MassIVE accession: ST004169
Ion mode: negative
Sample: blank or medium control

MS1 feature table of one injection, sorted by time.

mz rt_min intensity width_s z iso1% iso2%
109.003 24.65 5.9e6 59 - - -
96.008 24.65 2.6e5 45 - - -
194.019 24.65 2.4e5 83 - - -
180.007 24.65 2.2e5 61 - - -
180.522 24.65 2.2e5 49 - - -
159.001 24.65 1.6e5 150 - - -
125.006 24.68 1.9e5 24 - - -
118.003 24.71 1.5e7 43 - - -
136.998 24.71 5.7e6 150 - - -
125.003 24.71 7.4e5 71 - - -
164.679 24.71 3.3e5 25 - - -
221.020 24.71 2.6e5 89 - - -
293.053 24.71 2.0e5 53 - - -
124.961 24.71 1.8e5 43 - - -
347.046 24.71 1.6e5 22 - - -
102.008 24.75 4.4e5 104 - - -
160.510 24.78 6.2e5 158 - - -
135.949 24.78 2.1e5 18 - - -
149.987 24.81 4.9e5 43 - - -
145.998 24.84 3.3e6 175 - - -
181.512 24.84 1.8e5 49 - - -
311.042 24.84 1.7e5 57 - - -
164.003 24.88 2.2e5 14 - - -
174.016 24.88 1.9e5 16 - - -
237.024 24.88 1.7e5 38 - - -
82.028 24.88 1.7e5 18 - - -
124.993 24.94 9.5e5 28 - - -
135.938 24.94 1.9e5 48 - - -
109.003 25.01 5.6e6 26 - - -
146.017 25.01 1.8e5 77 - - -
277.183 25.04 1.7e5 87 - - -
83.024 25.08 7.3e5 10 - - -
106.040 25.08 4.1e5 18 - - -
204.018 25.08 2.5e5 24 - - -
125.034 25.08 2.0e5 104 - - -
368.035 25.08 1.9e5 63 - - -
142.014 25.08 1.7e5 28 - - -
159.101 25.14 1.7e5 57 - - -
124.993 25.17 8.1e5 50 - - -
109.940 25.17 6.9e5 10 - - -
114.008 25.21 4.2e5 97 - - -
206.029 25.21 3.4e5 37 - - -
121.028 25.31 2.1e6 128 - - -
124.993 25.31 1.0e6 55 - - -
136.019 25.31 2.0e5 41 - - -
236.031 25.31 1.7e5 47 - - -
182.010 25.31 1.7e5 32 - - -
118.003 25.34 1.5e7 8 - - -
112.984 25.34 5.5e5 136 - - -
149.988 25.34 4.5e5 41 - - -
164.003 25.34 2.6e5 22 - - -
191.019 25.34 2.3e5 99 - - -
368.054 25.34 2.0e5 71 - - -
177.988 25.34 1.9e5 134 - - -
172.956 25.34 1.7e5 112 - - -
312.026 25.34 1.6e5 45 - - -
109.940 25.37 7.6e5 28 - - -
181.026 25.37 2.3e5 55 - - -
110.023 25.37 2.0e5 151 - - -
159.065 25.37 1.8e5 34 - - -
125.035 25.37 1.7e5 128 - - -
109.003 25.40 6.2e6 69 - - -
194.019 25.40 2.9e5 59 - - -
174.980 25.44 1.8e5 100 - - -
161.509 25.51 1.7e5 95 - - -
149.987 25.57 5.2e5 77 - - -
208.015 25.57 4.2e5 69 - - -
181.027 25.57 3.0e5 65 - - -
118.003 25.60 1.6e7 33 - - -
205.025 25.60 2.3e6 160 - - -
264.034 25.64 1.8e5 14 - - -
136.008 25.70 2.0e5 55 - - -
109.940 25.90 5.7e5 14 - - -
194.019 25.90 2.4e5 29 - - -
106.040 25.93 1.2e6 10 - - -
124.993 25.93 8.4e5 59 - - -
83.024 25.93 7.9e5 8 - - -
109.039 25.93 7.0e5 8 - - -
132.055 25.93 2.5e5 10 - - -
92.024 25.93 1.8e5 22 - - -
134.034 25.93 1.7e5 18 - - -
222.041 25.96 7.2e5 8 - - -
137.509 25.99 2.0e5 16 - - -
89.023 26.03 2.6e6 110 - - -
183.101 26.06 1.9e5 8 - - -
222.041 26.16 1.5e6 10 - - -
136.008 26.16 2.2e5 30 - - -
164.016 26.22 1.8e5 18 - - -
106.039 26.26 7.4e5 14 - - -
138.939 26.26 3.6e5 36 - - -
164.679 26.26 2.8e5 20 - - -
127.997 26.29 5.7e5 99 - - -
149.987 26.29 4.6e5 54 - - -
100.003 26.32 2.7e6 188 - - -
89.023 26.36 2.6e6 20 1 4 -
149.509 26.36 1.7e5 16 - - -
124.993 26.39 7.5e5 30 - - -
109.003 26.42 5.7e6 40 - - -
136.019 26.42 2.2e5 32 - - -
199.036 26.42 1.8e5 62 - - -
